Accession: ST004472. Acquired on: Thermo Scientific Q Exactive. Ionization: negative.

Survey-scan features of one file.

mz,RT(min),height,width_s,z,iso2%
193.071,5.01,3.8e4,13,-,-
221.104,5.04,1.0e5,79,-,-
247.120,5.04,1.0e5,21,-,-
157.997,5.09,7.5e4,56,-,-
335.125,5.14,2.0e5,25,1,-
220.179,5.14,4.8e4,126,-,-
398.120,5.14,4.3e4,24,-,-
184.061,5.14,4.2e4,40,-,-
110.025,5.16,1.2e5,16,-,-
148.906,5.16,9.3e4,56,-,-
305.114,5.16,5.5e4,25,-,-
224.165,5.16,5.4e4,34,-,-
242.176,5.16,4.9e4,41,-,-
158.125,5.21,5.0e4,95,-,-
95.010,5.24,1.0e5,31,-,-
219.175,5.26,2.6e5,161,-,-
147.946,5.26,1.1e5,55,-,-
149.944,5.26,5.1e4,53,-,-
146.908,5.29,2.1e5,79,-,-
283.083,5.29,1.1e5,28,1,-
148.906,5.29,9.0e4,19,-,-
176.983,5.29,6.8e4,69,-,-
147.066,5.31,8.9e4,43,-,-
156.991,5.31,6.3e4,90,-,-
209.045,5.34,1.6e5,47,-,-
215.837,5.34,6.8e4,53,-,-
111.020,5.34,6.3e4,104,-,-
147.032,5.34,5.5e4,96,-,-
119.035,5.34,4.0e4,16,-,-
232.069,5.36,4.0e4,37,-,-
157.998,5.39,6.8e4,30,-,-
146.966,5.41,1.5e5,53,-,-
224.803,5.43,9.6e4,58,-,-
94.951,5.43,6.3e4,12,-,-
80.965,5.43,3.8e4,118,-,-
74.962,5.46,4.9e4,25,-,-
226.801,5.46,4.6e4,50,-,-
119.947,5.48,1.5e5,18,-,-
286.912,5.48,5.2e4,15,-,-
121.944,5.48,4.3e4,24,-,-
210.931,5.51,2.7e5,18,-,-
250.981,5.51,2.1e5,13,-,-
246.056,5.51,7.0e4,19,-,-
209.934,5.51,6.9e4,18,-,-
106.041,5.51,6.8e4,18,-,-
156.018,5.51,3.6e4,12,-,-
252.978,5.53,6.9e4,15,-,-
137.986,5.53,6.6e4,31,-,-
293.028,5.53,4.0e4,12,-,-
327.077,5.56,1.5e5,45,1,-
312.908,5.56,1.3e5,18,1,41
329.152,5.58,3.1e5,13,1,28
203.034,5.58,2.1e5,16,-,-
125.899,5.58,1.9e5,49,-,-
206.082,5.58,7.0e4,43,-,-
183.069,5.58,3.6e4,121,-,-
173.004,5.61,2.8e5,10,-,-
225.026,5.61,1.5e5,15,-,-
205.031,5.61,6.9e4,16,-,-
167.836,5.63,2.2e5,24,-,-
223.029,5.63,1.7e5,16,-,-
108.902,5.63,7.4e4,54,-,-
135.894,5.63,5.5e4,18,-,-
227.023,5.63,5.4e4,15,-,-
150.886,5.63,5.2e4,19,-,-
212.031,5.63,5.0e4,13,-,-
240.054,5.63,4.8e4,12,-,-
210.033,5.63,4.6e4,15,-,-
234.048,5.63,4.3e4,18,-,-
115.939,5.63,3.6e4,110,-,-
330.919,5.66,4.2e5,18,1,39
128.999,5.66,3.3e5,23,-,-
276.978,5.66,2.9e5,12,1,35
130.996,5.66,2.2e5,21,-,-
136.891,5.66,1.8e5,18,-,-
169.833,5.66,1.6e5,28,-,-
329.922,5.66,9.8e4,19,-,-
275.981,5.66,6.8e4,14,-,-
171.832,5.66,6.8e4,24,-,-
323.011,5.66,6.8e4,12,-,-
152.883,5.66,5.1e4,19,-,-
220.971,5.66,4.3e4,75,-,-
121.032,5.66,3.7e4,18,-,-
97.965,5.68,5.6e4,20,-,-
144.035,5.71,1.1e5,38,-,-
110.899,5.71,5.1e4,49,-,-
214.028,5.71,4.4e4,32,-,-
116.004,5.73,1.6e5,62,-,-
146.032,5.73,7.1e4,59,-,-
118.001,5.76,1.1e5,58,-,-
158.871,5.78,1.1e5,88,-,-
169.007,5.78,8.1e4,82,-,-
170.051,5.78,6.5e4,94,-,-
301.107,5.81,1.3e5,32,1,31
174.964,5.81,4.9e4,62,-,-
171.004,5.83,8.0e4,88,-,-
160.869,5.83,3.8e4,80,-,-
235.120,5.86,4.5e4,30,-,-
224.007,5.93,1.1e5,74,-,-
160.868,5.93,6.4e4,70,-,-
